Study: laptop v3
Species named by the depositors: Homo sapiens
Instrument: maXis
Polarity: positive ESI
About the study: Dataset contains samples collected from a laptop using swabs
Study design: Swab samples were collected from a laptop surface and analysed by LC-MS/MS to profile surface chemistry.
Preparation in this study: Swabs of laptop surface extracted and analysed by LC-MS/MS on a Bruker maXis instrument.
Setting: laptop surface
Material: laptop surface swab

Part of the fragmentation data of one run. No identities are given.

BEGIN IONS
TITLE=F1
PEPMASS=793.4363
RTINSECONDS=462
313.2746 11
349.2060 13
353.2283 19
365.1374 13
535.2712 10
593.4147 13
673.4845 19
675.5259 14
789.5247 11
789.5660 14
790.5388 13
791.5477 52
791.6711 14
793.4323 100
END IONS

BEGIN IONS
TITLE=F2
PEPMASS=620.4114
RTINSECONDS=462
261.1377 2
275.1320 2
333.2006 2
335.2203 2
363.2472 2
397.3718 2
415.2808 2
617.3286 2
617.4207 9
617.4302 6
617.4492 8
618.4128 2
618.4557 5
620.4120 100
END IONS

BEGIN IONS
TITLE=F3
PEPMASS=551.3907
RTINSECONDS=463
106.0689 11
162.8548 13
207.1440 11
209.0817 29
211.0897 10
267.1154 13
299.3318 10
312.2426 10
341.3231 17
342.3075 13
415.2823 13
548.5568 11
549.3790 100
551.3912 83
END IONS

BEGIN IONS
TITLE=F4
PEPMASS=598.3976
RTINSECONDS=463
203.0573 1
243.1326 1
329.2342 2
345.2374 2
349.2783 2
365.1565 2
465.2097 1
492.3543 1
565.8872 1
595.3406 2
595.4130 3
596.3701 2
596.4189 3
598.3978 100
END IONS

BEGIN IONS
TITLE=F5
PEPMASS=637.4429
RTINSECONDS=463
192.1286 12
221.1571 13
223.1357 13
331.1947 13
335.2203 14
454.2560 14
493.3329 13
574.3723 13
595.4413 12
597.4182 13
598.8915 16
634.4338 24
635.4426 86
637.4423 100
END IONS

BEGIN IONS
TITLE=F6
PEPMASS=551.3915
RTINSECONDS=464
125.0952 3
140.0123 3
179.0990 3
192.1947 3
209.0762 10
211.0973 6
211.1355 3
246.1464 3
267.1195 7
341.3056 3
452.3124 3
549.0269 3
549.3741 34
551.3906 100
END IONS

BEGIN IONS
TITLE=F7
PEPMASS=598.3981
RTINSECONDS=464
189.0155 2
275.1673 3
276.1653 2
329.2503 3
370.4406 2
463.3300 2
529.3737 4
533.3726 3
588.9128 2
595.3867 3
595.4232 5
596.3964 2
596.4399 5
598.3973 100
END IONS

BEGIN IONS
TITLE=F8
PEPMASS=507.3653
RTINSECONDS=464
150.9868 7
225.8840 7
227.1200 6
249.1527 7
251.1225 13
262.1379 7
314.2778 7
321.2493 7
325.3397 9
352.2110 8
416.3270 8
465.3508 9
505.3521 19
507.3646 100
END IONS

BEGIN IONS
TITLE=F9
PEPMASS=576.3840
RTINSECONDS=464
215.0652 2
233.0746 3
233.1147 3
289.1027 2
307.1185 2
318.1833 2
320.1916 2
335.2185 2
448.3359 2
507.3625 7
508.3739 2
573.3782 11
574.3759 6
576.3846 100
END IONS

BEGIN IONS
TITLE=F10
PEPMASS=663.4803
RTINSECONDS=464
209.0772 13
211.0921 22
257.2446 17
303.1576 18
313.2761 20
361.2296 16
362.2403 16
409.2180 20
477.3527 22
505.3446 13
598.8993 17
660.4403 14
661.4645 61
663.4711 100
END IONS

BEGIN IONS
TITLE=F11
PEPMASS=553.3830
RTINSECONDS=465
125.0973 1
211.0913 3
252.2013 1
267.1177 1
268.1225 1
341.3016 1
341.3217 1
473.1561 1
545.4260 1
550.3793 2
550.6257 1
551.3249 1
551.3903 49
553.3828 100
END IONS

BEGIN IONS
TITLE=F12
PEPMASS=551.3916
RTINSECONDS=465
107.0850 3
123.0787 3
166.0857 3
211.0924 5
267.1206 5
273.1660 3
354.1467 3
424.2233 4
445.3188 5
516.2344 3
544.7296 5
545.7605 3
549.3741 20
551.3909 100
END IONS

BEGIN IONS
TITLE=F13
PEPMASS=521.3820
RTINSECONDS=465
184.8866 4
192.1560 5
209.1138 21
210.1173 4
251.1161 4
253.0990 4
265.1430 9
297.2775 4
455.3480 4
466.7713 5
503.4869 4
519.3648 9
519.4519 4
521.3811 100
END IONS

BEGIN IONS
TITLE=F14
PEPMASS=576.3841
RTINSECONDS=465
158.9674 2
188.1033 3
223.0951 2
249.1462 2
263.7662 2
319.1497 4
376.7478 2
507.3583 4
508.3909 2
519.3386 2
521.6206 2
573.3707 11
574.3922 7
576.3824 100
END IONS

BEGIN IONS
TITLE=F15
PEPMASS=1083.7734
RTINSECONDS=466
161.1310 2
226.9494 2
233.0743 1
273.1529 1
291.1651 1
301.0886 2
483.6601 2
551.3923 3
552.3863 3
589.3994 2
1050.1716 2
1080.7080 2
1081.6632 2
1083.7734 100
END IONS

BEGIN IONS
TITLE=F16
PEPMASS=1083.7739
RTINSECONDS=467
226.9470 2
286.9997 1
320.8680 2
451.2859 1
549.3972 2
618.4460 1
631.4157 1
679.4747 1
829.6708 1
1020.3942 1
1064.8516 1
1074.7916 1
1081.7496 2
1083.7727 100
END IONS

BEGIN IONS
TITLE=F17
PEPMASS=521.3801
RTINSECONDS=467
109.1133 13
147.1242 11
265.1436 11
323.2555 11
330.2577 12
336.7436 16
347.2389 11
375.3558 14
387.1790 11
391.3063 11
483.3454 12
492.7555 11
519.3659 56
521.3774 100
END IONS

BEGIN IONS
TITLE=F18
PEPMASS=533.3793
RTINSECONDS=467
135.1168 10
141.0873 10
195.1005 10
211.0979 11
224.1598 10
277.1415 16
401.2657 12
431.6569 12
491.3395 12
512.3427 10
522.2977 12
531.3573 19
531.7502 11
533.3771 100
END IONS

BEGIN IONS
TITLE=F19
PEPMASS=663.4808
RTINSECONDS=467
95.0454 13
97.0645 14
187.1119 13
351.2183 17
352.2221 14
353.2269 24
354.1893 19
354.2310 19
409.2120 18
593.3753 15
659.4576 18
660.4697 23
661.4653 74
663.4753 100
END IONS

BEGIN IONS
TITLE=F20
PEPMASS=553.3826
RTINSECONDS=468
149.1671 1
443.2970 1
449.3442 1
550.3824 1
550.4219 1
550.7174 1
551.3892 2
553.3826 100
END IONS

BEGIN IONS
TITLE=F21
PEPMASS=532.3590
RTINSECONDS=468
177.0937 1
231.1053 1
263.1176 1
305.1722 1
356.1856 2
464.3476 1
467.2961 1
495.2957 1
507.4036 1
517.3514 2
522.3251 2
529.3818 2
530.4020 3
532.3582 100
END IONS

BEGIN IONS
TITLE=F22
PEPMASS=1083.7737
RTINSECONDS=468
220.9825 2
226.9533 3
305.1812 3
549.2693 2
573.4299 3
619.3763 2
651.3893 2
685.4185 2
687.4552 2
715.4715 2
1080.6997 2
1081.6776 2
1081.7505 4
1083.7736 100
END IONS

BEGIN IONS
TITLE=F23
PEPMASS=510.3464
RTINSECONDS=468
135.0775 2
191.1100 3
232.1070 2
265.1459 3
274.1827 2
357.2786 2
387.9033 2
441.3406 3
462.0407 2
467.3487 8
468.3533 2
507.3628 10
508.3602 7
510.3458 100
END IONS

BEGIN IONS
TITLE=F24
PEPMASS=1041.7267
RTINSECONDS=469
133.1110 11
179.1443 14
226.9488 16
329.2394 20
339.1309 11
362.9190 13
400.2073 11
489.3169 13
519.3709 11
561.4159 14
565.3950 16
973.6543 11
1038.7496 13
1041.7216 100
END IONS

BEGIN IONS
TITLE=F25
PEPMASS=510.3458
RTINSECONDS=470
155.0704 2
210.1111 2
283.2794 2
286.2021 2
373.1095 2
443.3098 3
467.3470 22
468.3562 9
469.3572 5
491.5471 2
498.7687 2
507.3629 6
508.3618 4
510.3456 100
END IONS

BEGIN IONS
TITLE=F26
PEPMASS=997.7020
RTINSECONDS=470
163.1476 5
286.9952 4
333.1747 7
467.3477 10
467.3568 5
468.3510 6
477.3633 4
483.2715 5
533.3794 5
551.3657 8
808.4946 4
953.5817 5
995.6991 9
997.6995 100
END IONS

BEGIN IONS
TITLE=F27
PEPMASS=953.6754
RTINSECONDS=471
175.0347 3
233.1126 9
237.0778 3
251.1259 3
355.2669 5
393.2405 3
430.3046 3
483.3983 5
489.3618 5
491.3650 6
565.4000 4
950.6653 5
951.6374 6
953.6769 100
END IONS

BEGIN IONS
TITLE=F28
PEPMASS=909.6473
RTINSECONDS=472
200.1122 2
249.0814 2
315.2220 2
375.2246 2
397.3835 2
477.3549 3
518.4144 2
613.4073 5
650.4612 6
732.9864 2
906.6215 3
907.5865 4
907.6337 4
909.6476 100
END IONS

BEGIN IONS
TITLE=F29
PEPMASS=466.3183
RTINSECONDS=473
109.0987 11
153.1422 11
195.1057 12
270.2094 14
315.1796 11
372.2452 11
399.3522 11
406.3208 11
425.3462 14
427.2842 12
463.3437 26
464.3541 25
464.5143 11
466.3190 100
END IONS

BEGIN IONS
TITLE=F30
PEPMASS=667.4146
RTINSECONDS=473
93.0685 9
199.1597 6
380.2645 6
400.1792 7
409.2583 9
599.4306 100
600.4268 38
601.4348 8
621.4055 23
622.4120 9
623.4183 8
663.4741 7
664.4724 12
665.4960 60
END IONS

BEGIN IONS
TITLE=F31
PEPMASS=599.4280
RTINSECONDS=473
93.0551 15
126.0667 10
148.0857 13
162.1397 10
209.0801 11
238.0890 11
315.1620 10
319.1874 11
345.2093 16
431.3469 13
596.4167 15
597.3246 11
597.4456 21
599.4277 100
END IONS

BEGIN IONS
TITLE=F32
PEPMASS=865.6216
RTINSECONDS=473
98.0662 2
149.1475 2
253.1021 2
363.2457 2
367.2171 2
477.3545 2
591.3568 2
718.4954 2
774.6409 2
861.6084 2
862.5803 4
863.4605 3
863.5804 5
865.6231 100
END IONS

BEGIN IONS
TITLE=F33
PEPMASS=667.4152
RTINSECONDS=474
104.9901 8
125.0951 11
203.0513 6
228.0889 6
293.1705 7
353.2272 11
599.4290 100
600.4307 29
601.4352 14
621.4082 12
648.1193 9
663.4323 7
664.4693 10
665.4898 40
END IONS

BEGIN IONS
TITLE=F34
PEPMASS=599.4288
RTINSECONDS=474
233.0804 15
261.1181 19
289.1495 19
314.2800 15
318.1699 20
333.1712 17
345.1990 23
355.8289 20
424.3134 17
430.3356 17
457.3484 18
533.3719 20
597.4286 100
599.4309 91
END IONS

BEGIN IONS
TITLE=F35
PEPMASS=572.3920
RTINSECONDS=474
189.1329 33
191.0329 34
197.2059 32
248.1154 33
317.1702 100
319.1376 41
513.4129 88
514.4127 38
527.3588 32
569.3117 32
569.3970 39
570.3323 40
570.3762 42
570.4225 39
END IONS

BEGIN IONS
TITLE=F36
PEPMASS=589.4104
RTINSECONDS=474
105.0696 4
174.0047 4
227.1918 4
233.1093 6
263.1612 5
331.1471 8
333.1696 26
334.1695 6
341.1257 4
357.3836 4
475.5297 4
545.4120 4
587.4033 10
589.4043 100
END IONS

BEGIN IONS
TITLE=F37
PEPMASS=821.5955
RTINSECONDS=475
113.0577 1
135.1215 2
184.0725 2
195.1059 2
227.0989 1
603.9339 1
685.4237 2
697.2803 2
800.0238 1
802.9006 1
806.5618 2
818.5741 2
819.5863 4
821.5936 100
END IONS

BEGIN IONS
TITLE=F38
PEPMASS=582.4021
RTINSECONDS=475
95.0881 1
183.0648 1
208.0952 1
217.1006 1
238.1752 1
271.1683 1
323.3021 1
439.3594 1
514.0640 1
517.3893 3
578.4684 1
579.4112 3
580.4121 2
582.4031 100
END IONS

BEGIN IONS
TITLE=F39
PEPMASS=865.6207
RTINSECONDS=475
152.1154 9
158.9650 9
169.0488 12
226.9520 13
469.3301 8
563.3731 10
800.1813 9
831.0580 10
861.5677 12
861.6145 11
862.6213 13
863.5518 17
863.5926 24
865.6191 100
END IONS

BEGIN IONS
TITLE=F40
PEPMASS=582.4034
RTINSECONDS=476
443.3079 1
445.2824 1
517.3867 1
579.4081 1
579.4613 1
579.9485 1
580.4192 1
580.4859 1
582.4031 100
END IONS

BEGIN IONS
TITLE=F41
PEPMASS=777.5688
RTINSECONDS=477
105.0004 1
274.0937 1
357.2145 1
411.3067 1
421.2479 1
491.0838 1
612.0927 1
718.4689 1
745.9920 1
773.5402 1
774.5481 1
775.4686 1
775.5347 4
777.5684 100
END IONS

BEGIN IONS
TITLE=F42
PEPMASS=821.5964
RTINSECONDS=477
158.9633 4
191.0934 7
264.1184 5
289.1069 4
347.2648 5
349.2427 4
480.3683 5
635.4646 5
786.5505 6
817.5609 7
818.5504 4
819.5453 14
819.5716 9
821.5941 100
END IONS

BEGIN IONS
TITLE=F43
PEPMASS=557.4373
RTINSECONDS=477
95.0880 8
201.0896 8
218.7914 8
261.1503 7
301.1805 8
313.2042 10
317.1761 14
387.6525 8
468.5348 8
470.0727 7
554.4086 14
555.0118 8
555.4119 23
557.4363 100
END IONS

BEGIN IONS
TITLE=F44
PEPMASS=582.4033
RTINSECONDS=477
579.4154 1
582.4032 100
END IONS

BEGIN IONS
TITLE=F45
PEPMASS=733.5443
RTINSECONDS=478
255.9448 1
263.1230 2
295.2239 1
402.2346 2
421.2469 2
422.2597 2
441.2117 1
533.3707 1
665.4928 2
730.4908 2
730.9862 1
731.4680 3
731.5104 6
733.5429 100
END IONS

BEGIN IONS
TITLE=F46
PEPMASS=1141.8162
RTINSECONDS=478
126.0534 2
133.9865 2
155.0678 2
158.9640 2
362.9261 2
369.2473 2
401.8997 2
575.4587 2
589.3824 2
647.4818 2
741.4799 2
1037.4445 2
1137.7177 2
1141.8143 100
END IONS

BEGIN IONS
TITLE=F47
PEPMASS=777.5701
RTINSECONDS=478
139.1172 5
164.1157 5
226.9510 5
271.0536 6
397.2013 5
437.2400 8
501.3831 6
517.2798 12
533.3654 7
773.5068 7
774.5366 15
775.5317 26
775.6017 10
777.5657 100
END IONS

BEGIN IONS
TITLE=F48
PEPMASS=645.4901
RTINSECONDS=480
296.8971 2
319.1877 2
347.2152 2
348.2238 3
357.2577 1
361.1907 2
362.2043 1
363.2209 2
401.2939 3
469.3511 1
579.4345 2
642.4106 1
643.4686 7
645.4908 100
END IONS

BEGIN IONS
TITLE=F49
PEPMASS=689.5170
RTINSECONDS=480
221.0799 3
260.1101 2
268.1248 3
353.2204 4
361.2300 14
362.2382 2
403.2403 3
407.2274 2
409.2605 2
433.2688 3
597.3978 2
687.4728 6
687.4961 6
689.5150 100
END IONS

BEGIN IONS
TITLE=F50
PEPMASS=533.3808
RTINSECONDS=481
125.0907 3
235.1007 4
249.1071 5
251.0661 3
279.1546 4
351.8415 3
369.1976 3
410.9397 4
433.2489 3
466.3893 3
486.9326 4
530.3702 4
531.3763 6
533.3807 100
END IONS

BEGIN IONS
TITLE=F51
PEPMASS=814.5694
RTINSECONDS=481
226.9555 7
473.3621 5
501.3546 3
533.3652 4
615.4527 3
683.8497 3
735.1525 4
762.5295 3
811.5325 4
811.6138 3
812.5350 4
812.5631 3
812.6002 5
814.5690 100
END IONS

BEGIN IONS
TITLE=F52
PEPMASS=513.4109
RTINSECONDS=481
130.0475 7
167.1099 7
191.1072 10
197.1278 8
207.2239 7
235.1262 8
235.1457 13
247.1707 6
261.1426 15
269.0112 8
288.9637 8
443.3172 9
510.3461 7
513.4125 100
END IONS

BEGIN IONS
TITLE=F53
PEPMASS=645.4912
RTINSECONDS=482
111.0474 2
235.0825 2
293.2118 2
315.1583 2
322.2409 2
333.2034 2
335.2112 2
347.2434 2
365.1472 3
433.3484 2
579.3985 2
642.4207 3
643.4828 5
645.4901 100
END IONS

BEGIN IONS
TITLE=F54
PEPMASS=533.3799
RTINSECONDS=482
111.0788 5
205.0769 4
218.0976 4
223.1351 4
251.1270 7
259.0017 4
279.1533 4
307.7747 4
333.2206 4
406.8664 4
478.7615 4
531.3679 6
531.4050 7
533.3804 100
END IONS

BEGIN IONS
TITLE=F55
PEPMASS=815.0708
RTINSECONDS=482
157.0926 3
209.1190 3
362.9259 3
390.2489 3
551.4022 3
586.3530 3
680.5050 3
740.7006 3
749.5345 3
786.0681 3
811.5558 3
812.5726 4
813.5665 15
815.0692 100
END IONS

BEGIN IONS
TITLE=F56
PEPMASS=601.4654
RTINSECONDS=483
171.0585 1
194.1461 2
226.9506 2
260.2516 2
291.1654 2
321.1715 2
335.2385 2
349.1952 2
357.2604 2
533.3885 6
533.4277 2
537.3445 2
599.4473 10
601.4644 100
END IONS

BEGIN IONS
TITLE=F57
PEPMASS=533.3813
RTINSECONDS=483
128.0664 2
223.1330 2
235.1070 3
249.1068 3
275.1346 3
337.1973 2
402.3667 2
448.3923 2
449.2857 3
515.3002 2
518.2250 2
520.5953 2
531.3890 5
533.3804 100
END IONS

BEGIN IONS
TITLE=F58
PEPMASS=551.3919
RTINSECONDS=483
226.9464 9
239.1262 12
278.1485 8
282.1325 8
283.0987 9
293.1709 8
295.1453 12
313.2673 12
466.2997 8
548.4284 10
549.3496 11
549.3670 10
549.4009 27
551.3874 100
END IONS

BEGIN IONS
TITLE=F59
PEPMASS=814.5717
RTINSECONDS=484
226.9486 6
231.1382 3
255.0646 3
265.9634 3
695.9631 3
784.8148 3
786.5393 4
795.5531 3
811.5353 4
811.5845 4
811.6008 5
812.5140 3
812.5754 3
814.5693 100
END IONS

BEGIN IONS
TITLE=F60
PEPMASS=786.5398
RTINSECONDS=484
183.0057 5
243.9426 6
365.1351 14
379.9394 6
430.9192 6
649.4501 7
717.4893 7
719.4819 5
720.5293 6
782.5132 7
783.5432 14
784.5385 9
784.5923 13
786.5357 100
END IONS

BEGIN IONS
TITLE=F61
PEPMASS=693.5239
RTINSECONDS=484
107.0522 18
107.0872 18
161.1261 17
215.9828 17
223.1340 36
361.2455 27
362.2375 28
368.2077 19
689.4290 17
689.5188 24
690.4699 41
690.9442 20
691.4811 35
693.5250 100
END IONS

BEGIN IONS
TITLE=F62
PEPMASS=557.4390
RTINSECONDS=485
137.1354 2
216.9249 2
274.1532 2
301.1391 4
354.1620 2
389.2598 2
420.4518 2
454.0610 2
473.3123 2
480.8134 2
488.3470 2
538.2841 2
555.4181 3
557.4375 100
END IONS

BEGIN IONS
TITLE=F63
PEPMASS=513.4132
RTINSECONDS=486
155.8515 3
221.9593 2
285.2106 3
295.1662 3
365.1552 3
405.8687 3
443.3068 3
444.3303 3
464.9223 2
509.1749 3
510.8410 2
511.3937 12
511.4749 2
513.4125 100
END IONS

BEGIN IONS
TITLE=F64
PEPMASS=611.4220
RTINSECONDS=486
107.9305 1
149.0190 1
149.0822 2
267.1575 2
331.1513 2
359.2060 2
495.3506 2
607.4511 2
608.4460 2
608.7513 6
609.0941 4
609.4220 6
609.7535 2
611.4247 100
END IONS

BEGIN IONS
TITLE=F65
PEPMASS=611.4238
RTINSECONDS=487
331.1896 1
337.8468 1
357.2001 1
365.1256 1
470.3509 1
607.3792 1
608.4560 1
608.7523 5
609.0869 4
609.3153 1
609.4180 3
609.7513 1
609.8518 1
611.4234 100
END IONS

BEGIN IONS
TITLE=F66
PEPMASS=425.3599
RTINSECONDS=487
114.9986 4
119.0927 3
131.0815 3
159.1214 4
163.1501 4
170.1209 4
192.2030 4
239.1798 4
271.2371 4
303.2978 4
363.3257 5
393.3498 6
411.3637 8
425.3599 100
END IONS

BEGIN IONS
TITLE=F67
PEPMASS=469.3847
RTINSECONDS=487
133.9705 5
158.9650 7
166.1525 5
234.1627 7
281.1913 5
305.2508 5
335.1801 5
337.1308 6
462.3872 5
462.8406 5
466.7462 9
467.3665 9
467.3995 6
469.3869 100
END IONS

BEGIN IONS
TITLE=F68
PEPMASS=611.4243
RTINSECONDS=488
608.4696 1
608.7481 2
609.0869 2
609.4174 3
609.7551 1
611.4241 100
END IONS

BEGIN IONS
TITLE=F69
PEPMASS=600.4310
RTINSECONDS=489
173.1536 100
185.1400 31
214.1529 41
226.9468 31
247.1301 39
315.1503 33
317.1746 73
343.2257 40
345.1996 75
346.2086 33
371.2357 63
597.4185 39
597.4597 38
600.4226 69
END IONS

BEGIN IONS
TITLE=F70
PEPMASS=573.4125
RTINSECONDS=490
50.9789 3
92.0776 2
227.0962 2
233.0716 2
306.8511 2
311.9896 2
315.1532 3
317.1729 100
318.1770 16
319.1828 3
570.4138 2
571.3912 3
571.4393 7
573.4134 21
END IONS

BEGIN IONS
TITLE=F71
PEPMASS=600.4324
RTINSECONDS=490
173.1532 49
317.1712 65
318.1774 15
329.2261 14
345.2016 100
346.2125 19
371.2419 24
387.2618 18
429.2794 30
485.3519 22
597.4104 18
598.3836 17
598.4484 14
600.4335 26
END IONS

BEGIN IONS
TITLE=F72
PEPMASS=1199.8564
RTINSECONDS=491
226.9482 8
233.0807 4
245.1336 4
265.9640 5
375.1789 5
429.9279 4
447.9165 4
477.4052 4
652.2985 4
710.9683 4
757.4697 5
757.5299 4
1196.1146 4
1199.8622 100
END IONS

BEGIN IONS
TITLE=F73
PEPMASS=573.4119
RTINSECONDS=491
107.0892 2
117.0700 2
167.1101 2
193.1139 2
228.8256 2
291.1598 3
291.2011 2
293.2185 2
317.1723 100
318.1758 19
319.1845 3
571.4033 4
571.4493 2
573.4160 14
END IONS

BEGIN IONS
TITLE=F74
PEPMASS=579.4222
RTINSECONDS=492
161.0251 9
171.0982 9
179.0751 12
211.0890 13
267.1204 8
307.1908 15
400.9518 9
443.3182 16
495.3284 9
541.4122 8
576.4153 11
576.4854 9
577.4089 17
579.4258 100
END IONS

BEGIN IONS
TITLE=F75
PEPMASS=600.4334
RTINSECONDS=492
173.1527 16
185.1355 14
226.9556 9
233.0701 12
317.1732 100
318.1729 13
333.1692 10
343.1875 9
345.2039 27
347.2573 9
371.2405 9
597.4329 20
598.4304 9
600.4327 35
END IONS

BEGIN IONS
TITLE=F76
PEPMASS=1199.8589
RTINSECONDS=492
265.9698 3
270.9753 3
317.1708 3
320.8576 3
343.9785 3
495.2576 3
563.4063 3
610.3038 4
645.4802 4
688.4813 3
820.5486 4
1178.6274 3
1197.8193 5
1199.8599 100
END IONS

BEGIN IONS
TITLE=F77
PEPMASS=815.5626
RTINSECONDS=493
98.9129 5
185.1358 5
208.1038 5
226.9539 7
251.1244 6
475.2697 6
549.3887 6
715.4316 5
811.5593 7
811.6185 7
812.5725 5
813.0284 6
813.5539 13
815.5680 100
END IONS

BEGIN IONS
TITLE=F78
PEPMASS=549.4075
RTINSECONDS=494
107.0480 11
109.0967 11
123.0573 10
243.1573 13
280.1551 11
286.1818 10
291.1619 11
319.2494 10
326.2120 10
333.1553 11
479.3710 10
546.4273 10
547.3949 100
549.4071 45
END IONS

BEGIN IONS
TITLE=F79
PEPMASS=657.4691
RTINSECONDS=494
211.0952 38
233.0752 21
331.1816 15
375.2259 18
383.2147 18
399.2179 15
401.2293 53
402.2364 15
403.2498 22
405.2217 16
655.4399 24
655.5023 18
655.5591 15
657.4730 100
END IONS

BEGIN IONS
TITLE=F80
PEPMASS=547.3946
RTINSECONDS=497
155.0736 10
262.1926 7
291.1801 9
292.1874 7
408.2152 7
421.2714 7
429.2762 8
477.3983 7
479.3610 8
497.1707 9
528.4419 8
545.4104 11
545.8867 9
547.3968 100
END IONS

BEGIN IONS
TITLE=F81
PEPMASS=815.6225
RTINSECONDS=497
225.1046 76
249.1191 55
309.1507 56
330.9917 50
389.2534 58
487.2867 50
551.3917 60
563.3458 70
654.9008 55
807.7137 53
811.5834 74
812.5715 57
813.5433 68
813.6254 100
END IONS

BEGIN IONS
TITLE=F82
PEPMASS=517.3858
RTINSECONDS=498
44.9988 5
105.0738 5
111.0788 4
114.0282 5
116.0651 5
169.0642 5
196.9518 5
233.1151 100
234.1179 15
235.1285 18
261.1408 5
435.1635 5
515.3878 6
517.3860 23
END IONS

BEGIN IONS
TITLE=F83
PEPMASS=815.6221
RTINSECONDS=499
203.0713 44
261.7581 44
325.1768 48
347.1920 47
393.2423 49
459.2607 44
473.3551 54
519.3927 46
561.3264 44
672.4521 83
746.5682 45
812.6183 55
813.4993 65
813.5846 100
END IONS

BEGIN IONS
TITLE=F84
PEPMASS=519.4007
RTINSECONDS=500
58.0389 11
193.0672 14
207.0155 12
217.1127 12
233.1167 89
234.1201 20
235.1305 100
236.1347 15
257.0984 12
298.2494 14
299.1085 13
452.4233 11
517.3870 46
519.4019 42
END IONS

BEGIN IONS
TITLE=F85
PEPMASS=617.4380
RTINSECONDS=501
183.1028 5
226.9532 5
240.9627 7
265.9677 5
331.1465 7
333.1653 32
334.1717 8
335.1794 8
361.2059 5
361.2310 5
599.4230 4
614.4258 5
615.4132 11
617.4393 100
END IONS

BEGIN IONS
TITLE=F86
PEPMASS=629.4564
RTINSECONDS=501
173.1515 75
214.1566 44
223.9371 31
255.1571 36
345.2097 45
346.2012 32
347.2374 37
429.2783 32
457.3207 31
485.3536 32
500.4675 29
626.4310 38
626.9364 47
627.4675 100
END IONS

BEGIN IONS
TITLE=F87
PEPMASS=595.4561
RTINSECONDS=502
185.8876 10
189.1608 11
226.9588 11
255.1603 16
313.1961 11
313.2207 10
339.2598 11
343.2240 17
390.2419 11
592.8635 13
592.9022 16
593.3743 11
593.4318 27
595.4554 100
END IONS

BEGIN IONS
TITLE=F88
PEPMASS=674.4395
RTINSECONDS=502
317.1652 9
361.2323 9
391.2426 9
401.9465 8
419.2361 9
537.3942 20
538.3964 11
640.4440 100
640.9464 83
641.4453 37
641.9469 15
671.4738 18
671.5057 18
672.4944 16
END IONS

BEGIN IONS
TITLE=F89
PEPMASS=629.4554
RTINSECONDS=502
115.1128 49
117.0883 44
173.1547 100
185.1338 34
226.9573 37
231.1937 57
275.1601 35
347.2191 72
429.2820 43
498.3558 36
563.4219 35
625.4233 50
626.4393 59
627.4720 76
END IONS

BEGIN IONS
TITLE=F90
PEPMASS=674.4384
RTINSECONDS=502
223.0954 6
265.9639 10
347.2109 6
417.2250 11
419.2152 7
537.3962 15
640.4472 100
640.9437 67
641.4485 38
641.9481 23
671.4942 16
672.4584 10
672.5036 7
672.5135 11
END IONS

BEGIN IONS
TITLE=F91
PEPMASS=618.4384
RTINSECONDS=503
61.0726 23
240.9560 26
242.9611 24
331.1534 23
333.1697 100
334.1748 27
361.1980 33
533.3726 25
569.5118 23
577.3320 27
615.4294 58
616.4338 42
616.9200 23
618.4423 95
END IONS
